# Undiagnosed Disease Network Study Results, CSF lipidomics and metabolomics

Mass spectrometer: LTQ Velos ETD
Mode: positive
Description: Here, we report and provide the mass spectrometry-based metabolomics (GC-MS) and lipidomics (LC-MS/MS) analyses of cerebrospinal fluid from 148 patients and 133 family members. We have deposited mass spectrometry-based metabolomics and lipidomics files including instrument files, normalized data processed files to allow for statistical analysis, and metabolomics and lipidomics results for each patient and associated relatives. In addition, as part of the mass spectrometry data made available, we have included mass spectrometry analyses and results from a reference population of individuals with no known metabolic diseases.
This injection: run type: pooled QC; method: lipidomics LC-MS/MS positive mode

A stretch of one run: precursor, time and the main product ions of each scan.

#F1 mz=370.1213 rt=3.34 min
322.1486	100
338.0862	30
294.1657	14
323.1238	5
156.0179	5
352.0832	4
149.9275	3
201.9889	3
157.0303	3
289.2443	2
154.9875	2
247.2082	2
120.0273	2
353.2701	2
210.0443	2
295.0876	2
339.1908	1
284.9579	1
174.1679	1
228.1630	1

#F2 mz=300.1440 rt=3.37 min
86.0598	100
283.0630	34
123.1097	33
281.9540	25
168.0517	21
169.0569	20
268.1619	14
131.9795	8
255.1788	8
225.1995	8
244.0994	7
171.0005	6
237.2617	6
257.1443	4
264.0150	4
114.1483	4
112.0915	4
272.1830	3
220.1023	3
241.0779	3
222.2154	3
184.1106	3

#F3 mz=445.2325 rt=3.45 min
189.0310	100
245.0936	63
200.9890	63
389.0129	48
295.1902	21
271.2056	20
284.8698	19
364.8372	14
195.1375	13
428.1369	11
402.8298	10
300.1444	7
343.1304	6
296.1943	5
125.0969	5
352.0656	5
133.0648	5
346.8483	5
164.9298	4
215.0072	4
190.0329	4
191.0350	4

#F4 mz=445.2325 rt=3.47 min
429.1250	100
389.1290	86
427.3209	76
271.2387	53
245.2030	43
428.1911	42
295.2388	34
413.4424	22
347.0645	21
189.0551	15
436.7701	14
409.3144	13
296.2350	12
386.7212	10
388.3687	9
255.1535	9
284.9905	9
192.1223	9
415.3765	9
325.1465	8
279.1952	8
174.1655	8

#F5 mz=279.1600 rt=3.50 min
205.0006	100
148.9335	25
261.0891	14
219.1199	6
262.1663	3
236.2409	3
201.0777	2
247.2294	2
258.1535	2
243.1646	1
145.9863	1
165.0522	1

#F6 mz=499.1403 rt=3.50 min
443.0783	100
245.0936	35
387.0154	30
189.0311	24
198.9921	20
499.1392	7
164.9297	2
213.0079	1

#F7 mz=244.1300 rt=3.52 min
170.0546	100
188.0651	37
244.1284	25
102.0912	3
169.0610	2
193.1384	2
123.1169	1
144.1020	1

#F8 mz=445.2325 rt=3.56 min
271.2051	100
189.0311	37
253.1948	25
300.1440	22
284.8671	20
388.7059	19
364.8368	19
170.0874	19
281.3417	18
373.3712	15

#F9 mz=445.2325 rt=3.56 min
427.2508	100
429.1311	89
271.2393	86
413.2486	42
409.3646	30
428.1731	29
389.0520	28
346.9268	24
436.8309	24
372.3630	21
387.1779	19
385.1873	17
399.2579	16
402.7117	16
333.2966	15
255.2853	15
371.2150	12
253.1967	11
179.1391	11
284.9664	10
410.1750	10
384.4630	10

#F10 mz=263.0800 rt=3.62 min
245.1493	100
164.9319	22
217.0856	14
161.2031	13
174.1197	11
231.0941	8
221.1970	7
203.1859	7
205.0732	6
227.1308	6
246.1085	6
201.2245	5
179.1083	5
209.1744	5
121.0745	5
191.1775	4
207.1914	4
147.0258	4
107.0913	4
220.1512	3
232.1861	3
81.0475	3

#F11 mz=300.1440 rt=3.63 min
283.1603	100
282.1862	70
268.3109	33
244.1133	16
132.0634	15
272.2944	13
241.2859	11
239.2143	9
230.2087	9
243.1754	8
232.1369	8
265.1910	8
223.0840	8
156.2016	7
162.0660	7
168.1783	7
106.1058	6
122.9875	6
125.0324	6
215.9962	5
226.0583	5
238.2704	5

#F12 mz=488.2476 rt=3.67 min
216.0914	100
274.1250	98
471.3816	13
470.3201	8
123.0478	6
298.2166	6
412.3997	5
389.8792	4
356.3876	3
234.1660	3
428.3432	3
300.1557	3
430.3259	3
217.1337	3
372.4085	2
432.2520	2
313.2753	2
443.1957	2
159.1578	2
387.2108	2
185.2314	2
242.2079	2

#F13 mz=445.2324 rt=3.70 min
271.2054	100
253.1948	28
284.8698	15
364.8361	12
402.8297	11
179.0466	9
343.1309	9
428.1347	8
300.1446	6
133.0631	4
409.2812	4
427.2872	4
157.1004	4
341.0203	4
295.1886	4
399.2879	3
384.8225	3
323.6955	3
431.9421	3
429.8245	3
251.0851	3
105.8537	3

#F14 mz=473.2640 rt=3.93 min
455.3924	100
413.3834	55
437.1109	53
454.4205	38
415.1599	33
431.7365	29
385.1749	28
456.3118	27
374.9911	27
208.0872	25
438.2784	23
409.1844	21
412.3506	19
329.1737	18
451.9041	17
441.2716	17
270.0650	16
434.8901	15
383.2548	15
253.0131	14
427.3054	14
227.0145	14

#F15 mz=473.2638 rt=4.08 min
455.2804	100
415.3133	41
426.1783	39
357.0249	27
388.1466	27
206.8825	23
392.7487	21
441.2174	21
430.2662	21
388.9271	20
414.0972	19
157.0143	17
353.1459	16
369.1911	16
437.4445	14
282.0167	14
410.1395	13
195.0379	13
456.2763	12
282.9951	11
305.2668	11
177.0284	11

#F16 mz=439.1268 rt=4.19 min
313.1035	100
195.0024	37
383.0186	25
283.0680	7
178.9807	3
209.0096	2
409.1377	1
227.0051	1
257.0417	1
165.0280	1
421.3060	1
259.0650	1

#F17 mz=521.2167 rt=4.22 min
503.1836	100
504.2859	81
485.5691	34
489.2754	29
461.0117	24
367.2938	23
420.3669	21
451.1353	21
151.1021	20
221.2704	20
392.9450	19
423.0518	19
225.0474	19
421.3056	18
264.2714	18
479.3018	18
462.2286	16
414.3686	15
317.1106	14
300.2982	13
253.0345	13
198.2050	13

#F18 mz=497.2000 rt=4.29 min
441.1334	100
497.1968	81
195.0418	59
440.1318	59
371.1884	49
370.1857	35
196.0451	29
197.0463	23
314.1233	22
315.1256	20
181.0261	19
369.1824	17
313.1200	13
439.1281	9
284.1130	9
127.0155	8
182.0295	8
165.0311	8
179.0469	7
285.1151	6
283.1092	6
183.0303	5

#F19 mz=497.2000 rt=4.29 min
440.1669	100
441.1123	86
439.1857	23
370.2014	11
371.1963	6
369.2092	3
195.0282	3
196.0726	2
314.1395	1

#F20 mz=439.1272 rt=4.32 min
313.1105	100
194.9982	62
383.0169	37
283.1031	7
313.7212	3
179.0704	2
164.9835	2
209.0133	2
245.1392	1
257.1116	1
409.1365	1
297.2579	1

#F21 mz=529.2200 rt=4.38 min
127.0154	100
403.2144	82
227.0680	65
229.0726	42
228.0713	41
245.0937	38
246.0970	31
247.0988	27
189.0312	25
401.2086	21
129.0197	20
241.0627	16
402.2117	14
242.0662	14
190.0345	14
128.0189	13
197.0574	13
243.0676	12
179.0467	10
191.0356	9
198.0609	6
199.0618	6

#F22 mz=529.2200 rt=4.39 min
403.1989	100
402.2084	42
227.0442	32
401.2006	26
228.0364	21
229.0503	17
473.1417	6
126.9468	6
373.1968	4
472.1365	3
197.0746	2
372.2793	2
511.2637	2
371.2596	2
245.2405	1
127.9768	1
241.0582	1
128.9459	1
198.0827	1

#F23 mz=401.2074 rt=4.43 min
245.0696	100
189.0105	33
345.2279	6
241.1012	6
301.2171	5
83.0281	2
246.2150	2
101.0066	1

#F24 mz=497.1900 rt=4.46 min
441.1329	100
497.1964	75
195.0416	71
440.1314	58
371.1880	43
196.0448	35
370.1855	30
197.0461	28
314.1233	21
181.0259	17
315.1252	17
369.1824	14
313.1197	13
439.1284	10
165.0309	7
182.0293	6
127.0154	6
284.1125	6
385.0710	5
179.0464	5
245.0929	4
183.0306	4

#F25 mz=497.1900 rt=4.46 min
440.0647	100
441.0294	97
439.0919	20
370.1040	8
371.1253	6
194.9594	4
369.1013	2
195.9784	2
314.0416	1

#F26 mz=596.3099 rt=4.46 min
495.1938	100
528.1995	19
578.8748	10
497.1261	7
527.2059	7
533.3241	4
239.0801	3
537.1365	3
587.9434	2
523.1740	2
504.2768	2
506.1594	2
566.1860	2
183.0410	1
235.1115	1
561.3461	1
165.0025	1

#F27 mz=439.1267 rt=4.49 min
195.0415	100
313.1196	72
439.1277	61
165.0310	13
283.1088	7
189.0311	6
127.0153	6
383.0650	6
227.0465	6
245.0935	5
179.0467	5
209.0572	3
112.9996	2
257.0572	2
239.0466	2
175.0153	2
297.1246	2
327.1342	2
181.0259	1
241.0622	1

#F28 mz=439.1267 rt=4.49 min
194.9637	100
313.0564	85
382.9784	44
283.1369	7
164.9599	4
259.1537	3
409.0333	2
245.0293	2
179.0469	2
209.0560	2
297.0974	2
314.0409	2
327.0142	1
257.1186	1
195.9669	1
421.1281	1

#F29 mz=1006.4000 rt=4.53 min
907.8998	100
544.6580	39
650.3198	27
351.1204	16
800.5646	14
470.3356	12
656.2248	10
828.0344	10
490.0481	4

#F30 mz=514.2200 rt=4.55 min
497.1931	100
349.0821	59
499.1599	58
441.1323	50
195.0398	41
354.9806	38
217.7971	34
134.8296	33
434.7834	31
153.8263	30
206.0262	30
396.7079	30
103.9255	29
448.9599	29

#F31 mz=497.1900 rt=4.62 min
441.1335	100
195.0418	85
497.1968	73
440.1317	48
196.0451	39
197.0462	36
371.1883	33
370.1857	22
314.1234	15
315.1252	14
181.0261	12
369.1829	11
313.1197	10
165.0312	9
439.1296	8
245.0939	5
284.1129	5
127.0153	5
385.0705	5
182.0297	5
246.0974	4
179.0466	4

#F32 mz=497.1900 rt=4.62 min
441.1296	100
440.1783	91
439.1852	19
370.2163	7
195.0443	5
371.2081	4
196.0417	2
369.1917	2
197.0518	1

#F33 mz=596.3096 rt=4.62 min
495.2010	100
533.1397	11
578.5513	9
503.2858	7
497.1894	5
579.4565	5
327.3083	5
283.2077	4
504.1860	3
537.2279	3
239.1467	2
561.1627	2
391.1202	2
426.1112	2
433.0025	2
371.2545	2
482.4452	2
472.2090	1
390.0089	1
387.2156	1
534.2045	1
441.2513	1

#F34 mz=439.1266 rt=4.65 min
195.0415	100
439.1277	38
313.1196	21
165.0310	12
189.0310	7
245.0936	6
383.0650	5
112.9996	2
283.1094	2
127.0154	2
327.1352	2
297.1251	2
179.0466	2
227.0466	1
241.0623	1

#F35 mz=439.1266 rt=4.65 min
195.0139	100
383.0370	29
313.1135	26
164.9535	4
259.0877	3
245.1412	2
283.2106	2
195.9235	2
297.1394	1

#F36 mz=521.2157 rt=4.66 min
303.2397	100
453.1428	59
463.2889	32
503.5046	32
461.0948	29
504.3114	27
512.8015	26
502.2441	25
485.0474	21
452.1028	19
195.0819	14
392.1544	13
391.4370	12
279.2474	12
409.0939	12
465.1558	12
377.3686	12
464.4238	11
270.1081	10
151.1465	10
175.1595	9
427.2199	8

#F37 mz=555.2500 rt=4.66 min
496.2073	100
497.1924	84
495.1841	23
429.2606	7
540.8933	7
547.0241	3
537.4655	3
335.1501	2
525.2626	2
255.1403	2
492.6779	2
423.1799	2
281.2476	2
545.9727	2
307.2552	2
458.3795	1
454.3701	1
365.3729	1
361.2190	1
511.5635	1
282.3466	1

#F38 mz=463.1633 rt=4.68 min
407.0475	100
274.9695	30
350.9726	15
253.0084	6
189.0542	4
245.0598	3
313.1667	3
408.1015	2
406.2721	2
309.1181	1
147.1092	1

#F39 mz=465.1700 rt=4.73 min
465.1699	100
275.0079	50
276.0112	25
147.1168	10
408.1051	9
148.1202	9
277.0122	8
352.0428	5
246.0972	4
245.0937	4
189.0311	4
351.0393	3
163.0155	3
407.1024	3
409.1071	2
190.0342	2

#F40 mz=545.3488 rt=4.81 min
527.3813	100
485.2003	59
500.3163	17
489.1663	17
526.5342	14
528.2834	14
184.0022	13
523.2396	12
484.4688	12
370.9316	11
486.4744	10
445.1964	9
501.0828	8
471.3250	8
191.1663	8
369.2617	8
397.3500	7
536.4614	7
415.1538	6
504.2993	6
451.0886	5
510.2667	5

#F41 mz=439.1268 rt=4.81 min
194.9973	100
313.1424	59
383.0339	44
165.0637	5
283.2005	4
421.2065	4
259.1764	2
245.1102	2
314.2689	2
327.1720	2
409.3881	2
195.7874	2
209.1541	1
422.1313	1
257.1355	1
407.3095	1
179.1712	1

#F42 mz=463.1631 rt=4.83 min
407.0515	100
275.0661	24
351.1001	13
253.1263	6
189.1230	5
244.9506	4
408.1364	3
313.1624	2
352.0304	2
276.0663	1
309.2640	1
257.2470	1
147.0756	1

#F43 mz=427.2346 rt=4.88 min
269.1749	100
409.3052	78
410.1163	55
129.0319	44
287.2594	42
367.2113	30
418.3009	27
329.0046	23
391.1820	22
279.1496	20
418.9279	18
283.0850	17
368.1454	16
393.2321	15
110.9726	13
207.9351	12
237.2138	12
295.2166	12
131.9980	12
299.2214	11
216.9410	11
268.0851	11

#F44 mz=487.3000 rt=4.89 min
375.1717	100
319.1089	18
431.2338	14
367.1530	1
263.0454	1

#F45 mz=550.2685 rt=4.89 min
338.8897	100
227.0663	81
324.1366	77
423.1971	72
128.9680	72
159.9492	68
174.1038	62
415.1685	62
502.4876	60

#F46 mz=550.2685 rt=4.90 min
463.1339	100
533.2510	42
541.7411	38
532.2570	33
494.2066	23
487.0815	19
491.1995	17
488.5640	14
465.1412	13
504.1124	12
515.1309	12
492.1700	12
329.3717	11
239.1542	10
195.0446	9
506.0466	9
249.0312	8
477.1710	8
274.1432	8
505.1318	8
489.9726	8
401.8391	8

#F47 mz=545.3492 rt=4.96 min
527.4116	100
500.1823	63
460.3860	37
305.1158	36
455.1942	35
485.1987	33
509.0833	28
501.1680	27
528.3230	23
173.1054	23
505.0150	20
235.1563	18
244.2179	18
503.2799	16
403.0979	15
482.8204	15
447.0249	14
295.0755	14
353.3700	13
288.1351	13
371.1628	13
486.1207	12

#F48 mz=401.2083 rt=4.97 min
245.0399	100
189.0065	30
345.1088	6
241.0715	5
301.1452	4
100.9908	1

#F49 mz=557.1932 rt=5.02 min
539.3407	100
540.3547	30
371.2402	7
499.2780	5
506.4125	5
521.3043	4
525.1765	4
342.2246	3
497.1993	3
335.6932	3
538.0037	3
496.5128	3
494.0344	3
516.8271	3
298.1619	3
501.1870	3
459.1201	2
295.2261	2
453.1883	2
467.3091	2
498.3559	2
512.6247	2

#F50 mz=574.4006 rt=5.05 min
565.2143	100
566.0420	36
487.2004	29
557.3309	25
556.4861	21
539.2083	18
517.2382	17
184.1346	15
488.2667	13
518.3655	8
317.7362	8
569.4957	8
538.2553	8
555.5535	7
529.1747	7
511.7678	7
483.3064	6
222.9101	6
386.3582	5
217.0552	5
133.1290	5
420.7975	5

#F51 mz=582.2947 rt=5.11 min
495.2213	100
481.1639	19
564.3694	10
526.2242	8
565.3047	5
573.3835	4
482.0858	3
536.0517	3
184.1232	3
509.0730	2
325.2304	2
504.1349	2
401.2680	1
525.4117	1
421.3591	1
524.4583	1
522.7073	1
335.3651	1
521.0728	1
467.6512	1
338.3927	1
537.3346	1

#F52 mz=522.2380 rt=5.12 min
449.1000	100
505.2094	35
463.0965	23
504.5157	19
466.1425	11
467.2564	8
448.2724	6
303.1225	5
464.2059	4
503.5268	4
513.2561	4
506.1029	3
486.3260	3
516.7808	3
422.1740	3
355.2465	3
481.3093	2
424.1141	2
287.0655	2
461.7174	2
181.0287	2
437.0643	2

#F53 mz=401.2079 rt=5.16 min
245.0197	100
345.0922	48
188.9519	38
344.2068	13
383.1975	9
301.1537	7
241.0887	5
245.8472	4
373.2531	3
359.1492	3
265.1379	2
382.3318	2
384.1639	2
343.1364	2
163.1064	2
315.3047	2
311.2221	2
285.2005	2
327.2054	2
365.2392	2
354.3143	1
341.1678	1

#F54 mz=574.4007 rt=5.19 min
565.1252	100
557.2908	75
184.1063	40
488.3272	33
556.2341	33
487.2899	26
431.2936	16
565.9009	11
402.2688	11
312.3388	11
517.3058	11
539.3658	9
221.1997	8
291.7056	8
416.3576	7
458.2307	7
511.8058	7
287.2554	7
518.2917	7
222.1810	6
474.9494	6
532.4929	6

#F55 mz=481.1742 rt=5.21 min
425.1121	100
245.0937	55
181.0260	36
189.0311	23
481.1751	23
369.0495	12
151.0155	4
464.1674	3
301.1561	3
195.0419	2

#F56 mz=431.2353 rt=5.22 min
375.1721	100
245.0938	94
319.1092	52
189.0312	25
301.1561	12
263.0466	8
101.0596	2
313.1568	1

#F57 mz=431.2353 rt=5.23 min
375.0963	100
245.0103	15
301.0812	10
313.1067	2

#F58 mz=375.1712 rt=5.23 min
319.1090	100
375.1719	60
263.0466	46

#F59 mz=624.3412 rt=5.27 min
481.1755	100
425.1123	57
567.1548	12
245.0940	8
156.0218	8
363.2322	7
462.1512	7
125.1669	6
428.0530	6
315.2494	6
100.0066	6
495.3547	6
326.0251	6
91.9676	6

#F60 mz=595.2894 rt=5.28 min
481.1740	100
425.1124	54
539.2343	15
176.1274	7
190.0943	6
181.0233	6
175.9561	5
157.1492	5
147.1606	5
555.0251	5
295.1377	5
188.8542	5
352.3602	5
285.9950	5
305.3764	5
